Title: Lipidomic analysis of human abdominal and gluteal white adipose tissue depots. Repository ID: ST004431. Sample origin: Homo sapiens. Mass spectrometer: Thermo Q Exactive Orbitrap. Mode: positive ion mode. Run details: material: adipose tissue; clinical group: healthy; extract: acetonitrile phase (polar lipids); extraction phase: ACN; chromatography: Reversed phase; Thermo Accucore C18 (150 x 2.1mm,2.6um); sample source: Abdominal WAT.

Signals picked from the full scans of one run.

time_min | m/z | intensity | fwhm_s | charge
19.21 | 356.3895 | 5.4e4 | 24 | -
19.21 | 429.8444 | 5.4e4 | 38 | -
19.26 | 837.6953 | 1.3e5 | 40 | 1
19.26 | 553.4611 | 5.8e4 | 46 | -
19.26 | 577.5202 | 4.6e4 | 16 | -
19.31 | 989.7860 | 4.2e5 | 11 | 2
19.31 | 989.2854 | 1.9e5 | 11 | -
19.31 | 446.8889 | 1.2e5 | 855 | -
19.31 | 372.1668 | 6.2e4 | 40 | -
19.31 | 575.1268 | 4.9e4 | 24 | -
19.35 | 858.7573 | 7.7e4 | 30 | -
19.35 | 365.2783 | 5.3e4 | 27 | -
19.39 | 785.6646 | 2.3e5 | 40 | 1
19.39 | 371.3276 | 5.5e4 | 35 | -
19.39 | 281.2118 | 5.1e4 | 19 | -
19.44 | 806.7250 | 2.4e5 | 48 | 1
19.44 | 811.6810 | 2.4e5 | 40 | 1
19.44 | 922.7882 | 2.3e5 | 21 | 1
19.44 | 251.1644 | 5.2e4 | 24 | -
19.44 | 356.2894 | 5.0e4 | 19 | -
19.48 | 927.7434 | 2.0e5 | 21 | 1
19.48 | 470.3336 | 4.8e4 | 24 | -
19.57 | 307.1906 | 6.1e4 | 78 | -
19.57 | 855.8298 | 5.9e4 | 62 | -
19.57 | 421.8896 | 5.5e4 | 46 | -
19.62 | 841.6693 | 3.6e5 | 32 | 1
19.62 | 925.7900 | 9.4e4 | 11 | -
19.62 | 845.8015 | 6.4e4 | 72 | -
19.62 | 752.7920 | 5.1e4 | 30 | -
19.66 | 670.5633 | 6.7e4 | 96 | -
19.66 | 475.3110 | 5.8e4 | 97 | -
19.71 | 815.6547 | 2.8e5 | 16 | 1
19.71 | 683.6024 | 1.6e5 | 21 | 1
19.71 | 891.7843 | 7.0e4 | 27 | -
19.71 | 825.7749 | 6.3e4 | 86 | -
19.71 | 852.7989 | 5.9e4 | 96 | -
19.75 | 919.7167 | 5.8e5 | 19 | 1
19.75 | 1026.7946 | 3.9e5 | 11 | 2
19.75 | 926.8193 | 2.3e5 | 19 | 1
19.75 | 283.2269 | 5.8e4 | 53 | -
19.75 | 426.2190 | 5.4e4 | 40 | -
19.75 | 407.2836 | 5.2e4 | 27 | -
19.75 | 577.5200 | 5.2e4 | 21 | -
19.80 | 464.3751 | 7.7e4 | 588 | -
19.80 | 709.5171 | 6.0e4 | 29 | -
19.80 | 306.2432 | 5.6e4 | 80 | -
19.80 | 427.2462 | 5.4e4 | 54 | -
19.84 | 504.8608 | 7.2e4 | 48 | -
19.84 | 285.2986 | 6.8e4 | 29 | -
19.84 | 371.3274 | 5.7e4 | 24 | -
19.84 | 488.9568 | 5.2e4 | 37 | -
19.84 | 371.8854 | 5.1e4 | 29 | -
19.88 | 893.8008 | 9.1e4 | 994 | 1
19.88 | 945.7167 | 6.0e4 | 16 | -
19.88 | 571.4293 | 5.7e4 | 21 | -
19.88 | 269.1753 | 5.6e4 | 37 | -
19.88 | 701.2567 | 5.0e4 | 83 | -
19.93 | 948.8037 | 1.1e5 | 11 | -
19.93 | 457.2766 | 5.8e4 | 56 | -
19.93 | 522.3857 | 4.9e4 | 21 | -
19.93 | 264.9290 | 4.7e4 | 21 | -
19.97 | 719.8556 | 1.3e5 | 731 | -
19.97 | 335.2212 | 4.9e4 | 24 | -
20.06 | 429.8443 | 5.5e4 | 37 | -
20.06 | 687.2030 | 5.4e4 | 13 | -
20.11 | 922.7882 | 3.4e5 | 13 | 1
20.11 | 927.7433 | 3.2e5 | 13 | 1
20.11 | 333.3353 | 5.4e4 | 29 | -
20.11 | 409.2726 | 4.6e4 | 24 | -
20.15 | 834.7564 | 4.3e5 | 40 | 1
20.15 | 840.7159 | 2.2e5 | 37 | -
20.15 | 886.7893 | 1.5e5 | 19 | 1
20.15 | 891.7432 | 1.3e5 | 16 | 1
20.15 | 267.1585 | 6.0e4 | 91 | -
20.15 | 453.1671 | 5.5e4 | 16 | -
20.15 | 818.7827 | 5.2e4 | 32 | -
20.15 | 448.3515 | 5.1e4 | 29 | -
20.20 | 1063.8054 | 3.0e5 | 13 | 2
20.20 | 358.8547 | 5.4e4 | 19 | -
20.20 | 659.5157 | 4.9e4 | 19 | -
20.24 | 637.4694 | 5.5e4 | 43 | -
20.24 | 356.3894 | 5.4e4 | 16 | -
20.24 | 406.9538 | 5.2e4 | 35 | -
20.24 | 261.0776 | 4.9e4 | 35 | -
20.28 | 808.7404 | 4.7e5 | 43 | -
20.28 | 737.5564 | 4.2e5 | 16 | 1
20.28 | 860.7722 | 4.0e5 | 16 | 1
20.28 | 813.6957 | 4.0e5 | 43 | -
20.28 | 865.7276 | 3.4e5 | 16 | 1
20.28 | 732.6012 | 2.1e5 | 16 | -
20.28 | 955.7731 | 6.2e4 | 11 | -
20.28 | 582.8639 | 5.5e4 | 51 | -
20.33 | 553.4612 | 6.6e4 | 40 | -
20.37 | 282.2798 | 6.4e4 | 35 | -
20.37 | 588.5532 | 4.4e4 | 11 | -
20.42 | 839.7121 | 3.8e5 | 37 | -
20.42 | 924.8037 | 3.7e5 | 19 | 1
20.42 | 929.7588 | 3.4e5 | 19 | 1
20.42 | 945.7322 | 7.2e4 | 13 | -
20.42 | 841.7203 | 6.4e4 | 27 | -
